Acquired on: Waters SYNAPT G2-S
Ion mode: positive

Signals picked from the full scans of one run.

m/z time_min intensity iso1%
244.165 8.23 6.0e2 -
211.144 8.23 5.8e2 -
471.185 8.23 5.4e2 -
319.160 8.25 2.6e3 34
126.055 8.25 2.4e3 -
298.122 8.25 9.5e2 -
292.101 8.25 6.9e2 -
246.144 8.25 5.3e2 -
213.134 8.25 5.0e2 -
452.204 8.27 9.1e2 -
343.171 8.27 7.9e2 -
835.229 8.27 7.5e2 -
295.128 8.27 6.3e2 -
411.222 8.27 5.1e2 -
339.153 8.27 4.9e2 -
266.032 8.28 2.6e3 -
302.053 8.28 2.5e3 -
110.071 8.28 2.3e3 -
231.097 8.28 2.1e3 12
156.076 8.28 2.1e3 -
834.237 8.28 1.7e3 -
333.165 8.28 1.7e3 -
447.090 8.28 1.5e3 -
196.060 8.28 1.5e3 -
213.086 8.28 1.4e3 -
164.082 8.28 1.1e3 -
274.058 8.28 1.1e3 -
181.108 8.28 9.2e2 -
342.201 8.28 7.8e2 -
325.139 8.28 7.5e2 -
332.170 8.28 7.0e2 -
180.101 8.28 6.2e2 -
402.233 8.28 5.9e2 -
209.102 8.28 5.9e2 -
340.009 8.28 5.8e2 -
195.076 8.28 5.8e2 -
324.035 8.28 5.5e2 -
180.075 8.28 5.3e2 -
199.072 8.28 5.2e2 -
194.117 8.28 5.1e2 -
